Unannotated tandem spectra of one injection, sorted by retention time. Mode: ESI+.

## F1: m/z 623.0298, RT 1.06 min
(254.1089, 26) (291.9407, 25) (404.9735, 25) (414.9712, 48) (435.9960, 21) (437.9822, 30) (452.3127, 24) (455.9811, 31) (477.9832, 23) (503.0121, 28) (540.0015, 64) (540.0862, 27) (541.0067, 21) (623.0301, 100)

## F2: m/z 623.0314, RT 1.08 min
(241.9351, 10) (243.0867, 13) (289.9402, 12) (314.9568, 12) (340.8616, 10) (393.9685, 20) (430.9262, 10) (476.0034, 11) (477.9897, 15) (497.8671, 9) (511.2442, 10) (512.3910, 15) (540.0086, 35) (623.0308, 100)

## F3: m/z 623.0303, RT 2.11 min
(247.9243, 21) (265.9368, 20) (312.1910, 20) (324.1538, 24) (352.0174, 22) (360.8856, 20) (402.3268, 19) (415.9808, 20) (431.0100, 21) (477.9927, 40) (540.0067, 63) (558.0143, 34) (613.1348, 22) (623.0298, 100)

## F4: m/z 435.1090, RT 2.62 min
(112.0521, 20) (127.0489, 13) (136.0600, 100) (136.0943, 9) (137.0627, 15) (151.0831, 9) (186.0717, 10) (216.0861, 16) (270.1347, 9) (273.1521, 10) (283.1439, 11) (357.6675, 9) (383.1976, 9) (405.1823, 9)

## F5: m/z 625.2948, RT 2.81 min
(155.0798, 10) (187.1096, 9) (286.1363, 20) (287.1487, 9) (331.0437, 10) (340.1144, 10) (357.1750, 16) (440.7753, 12) (454.2299, 13) (506.6939, 9) (512.2486, 9) (540.0130, 15) (622.0284, 100) (623.0364, 13)

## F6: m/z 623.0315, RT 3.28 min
(126.0549, 28) (129.0699, 36) (169.0087, 35) (180.7789, 44) (186.0878, 35) (195.1216, 32) (351.9608, 32) (365.0165, 35) (441.3713, 32) (474.0616, 29) (540.0022, 74) (558.0164, 38) (561.0986, 33) (623.0365, 100)

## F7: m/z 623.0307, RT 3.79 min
(114.0557, 34) (143.1207, 34) (289.9477, 30) (303.1326, 32) (323.2202, 29) (378.9642, 34) (470.0586, 38) (477.9818, 41) (478.0437, 33) (489.1424, 30) (540.0067, 100) (540.9978, 36) (578.4653, 30) (623.0355, 70)

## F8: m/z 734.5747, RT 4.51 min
(124.9994, 16) (135.0016, 15) (151.0050, 15) (175.0732, 13) (184.0714, 100) (199.0959, 16) (278.0858, 12) (316.3348, 17) (425.1858, 13) (438.2078, 16) (439.1987, 18) (493.2483, 12) (516.1290, 12) (690.8338, 12)

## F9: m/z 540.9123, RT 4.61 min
(130.0884, 16) (139.0714, 16) (153.0002, 19) (202.9514, 32) (210.0664, 25) (345.0738, 15) (352.9455, 78) (354.9452, 100) (355.9409, 20) (379.0306, 51) (380.0310, 22) (381.0330, 37) (400.0213, 16) (540.9152, 16)

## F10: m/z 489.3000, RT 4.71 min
(211.1279, 11) (228.0865, 12) (229.0843, 12) (262.1761, 13) (267.1888, 12) (355.2171, 11) (358.1745, 12) (413.2656, 28) (415.3356, 14) (424.0462, 10) (470.2821, 13) (474.2429, 11) (486.2440, 14) (489.3004, 100)

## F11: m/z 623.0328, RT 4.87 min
(102.0651, 21) (122.0544, 22) (129.0497, 27) (133.0798, 22) (177.1095, 20) (353.2227, 19) (362.2307, 22) (371.1875, 23) (424.0428, 20) (438.2019, 22) (508.2336, 22) (540.0012, 75) (558.0168, 26) (623.0276, 100)

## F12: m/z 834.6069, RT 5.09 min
(104.1056, 14) (184.0729, 100) (185.0723, 19) (245.0716, 16) (319.1375, 13) (355.2637, 16) (373.2740, 37) (374.2770, 17) (375.3237, 13) (426.3192, 18) (535.1831, 15) (579.7471, 15) (643.9202, 15) (817.6252, 14)

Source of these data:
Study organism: Pseudomonas aeruginosa group
MS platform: maXis
Sample: setting: pH 6; material: sputum culture in artificial CF medium
Dataset: WinCF pH Experiments
Keywords: cystic fibrosis
Repository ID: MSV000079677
